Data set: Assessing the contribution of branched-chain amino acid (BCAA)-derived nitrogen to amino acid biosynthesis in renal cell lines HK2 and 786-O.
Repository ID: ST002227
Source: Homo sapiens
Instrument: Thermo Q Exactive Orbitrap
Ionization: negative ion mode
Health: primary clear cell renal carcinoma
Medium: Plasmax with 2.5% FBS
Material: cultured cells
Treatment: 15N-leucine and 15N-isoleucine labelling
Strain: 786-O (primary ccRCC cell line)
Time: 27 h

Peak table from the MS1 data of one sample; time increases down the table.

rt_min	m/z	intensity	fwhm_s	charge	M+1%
11.42	219.208	4.9e4	23	-	-
11.44	134.047	4.4e5	8	-	-
11.44	99.008	3.1e5	6	-	-
11.44	78.919	1.6e5	6	-	-
11.44	94.993	1.3e5	16	-	-
11.47	80.917	2.0e5	45	-	-
11.47	116.079	1.5e5	70	-	-
11.47	203.067	5.0e4	13	-	-
11.47	205.052	4.9e4	10	-	-
11.49	166.996	1.7e5	11	-	-
11.49	227.936	9.9e4	10	-	-
11.49	396.955	7.8e4	11	-	-
11.49	280.103	7.1e4	13	-	-
11.51	258.981	4.8e5	19	-	-
11.51	179.047	3.4e5	15	-	-
11.51	135.045	2.5e5	410	-	-
11.51	487.099	2.5e5	11	1	25
11.51	241.030	1.5e5	14	-	-
11.51	258.037	1.3e5	13	-	-
11.51	124.007	1.1e5	13	-	-
11.51	113.024	9.9e4	42	-	-
11.51	259.021	9.6e4	8	-	-
11.51	344.975	9.3e4	16	-	-
11.51	239.016	7.5e4	19	-	-
11.51	183.081	6.9e4	10	-	-
11.51	179.070	6.0e4	14	-	-
11.51	179.043	5.9e4	11	-	-
11.51	97.029	5.8e4	15	-	-
11.51	144.995	5.5e4	11	-	-
11.51	284.098	5.1e4	14	-	-
11.51	149.045	5.1e4	21	-	-
11.51	428.025	5.1e4	5	-	-
11.51	122.024	4.9e4	6	-	-
11.53	134.047	5.9e5	8	1	8
11.53	225.061	2.1e5	13	-	-
11.53	235.013	1.9e5	13	-	-
11.53	263.037	1.8e5	13	-	-
11.53	239.076	1.4e5	14	-	-
11.53	349.161	1.4e5	16	-	-
11.53	145.008	1.1e5	10	-	-
11.53	159.029	9.1e4	19	-	-
11.53	91.040	8.4e4	87	-	-
11.53	145.031	7.3e4	13	-	-
11.53	101.026	6.8e4	10	-	-
11.53	95.976	4.7e4	20	-	-
11.55	138.019	6.2e5	14	1	9
11.55	129.092	4.9e5	27	-	-
11.55	278.980	3.9e5	14	1	11
11.55	429.057	3.8e5	11	-	-
11.55	201.037	3.6e5	14	1	6
11.55	221.011	2.9e5	18	-	-
11.55	125.024	2.5e5	15	-	-
11.55	141.019	1.5e5	15	-	-
11.55	367.104	1.3e5	10	-	-
11.55	316.999	1.2e5	15	-	-
11.55	118.918	9.9e4	9	-	-
11.55	219.163	9.7e4	19	-	-
11.55	219.048	8.8e4	10	-	-
11.55	245.027	7.4e4	17	-	-
11.55	190.972	7.1e4	9	-	-
11.55	75.008	6.3e4	37	-	-
11.55	223.045	5.6e4	15	-	-
11.55	94.990	4.7e4	27	-	-
11.57	168.990	6.2e5	11	-	-
11.57	260.979	5.1e5	18	1	8
11.57	417.187	3.7e5	14	1	18
11.57	239.022	1.9e5	18	-	-
11.57	346.055	9.6e4	23	-	-
11.57	177.040	8.9e4	16	-	-
11.57	307.001	7.5e4	13	-	-
11.57	262.144	7.0e4	61	-	-
11.57	246.967	6.2e4	13	-	-
11.57	473.238	6.1e4	13	-	-
11.57	344.098	5.3e4	8	-	-
11.59	293.175	3.6e5	76	-	-
11.59	283.029	1.3e5	13	-	-
11.59	361.006	7.9e4	9	-	-
11.59	155.107	7.0e4	48	-	-
11.59	144.030	5.2e4	18	-	-
11.61	650.037	3.0e5	11	1	52
11.61	396.114	1.0e5	13	-	-
11.61	143.034	8.2e4	63	-	-
11.61	257.033	8.1e4	18	-	-
11.61	113.060	6.9e4	57	-	-
11.61	710.047	6.5e4	11	-	-
11.61	321.506	5.4e4	8	-	-
11.61	661.026	4.7e4	5	-	-
11.63	238.127	2.1e5	77	1	27
11.63	188.092	1.9e5	15	-	-
11.63	411.089	1.1e5	11	-	-
11.63	170.082	1.1e5	50	-	-
11.63	644.020	7.0e4	14	-	-
11.63	265.147	6.7e4	38	-	-
11.63	628.555	6.1e4	8	-	-
11.63	666.003	4.8e4	11	-	-
11.66	672.018	1.5e5	13	1	44
11.66	210.028	1.2e5	11	-	-
11.66	175.060	9.2e4	13	-	-
11.66	219.163	8.9e4	20	-	-
11.66	639.045	7.7e4	8	2	79
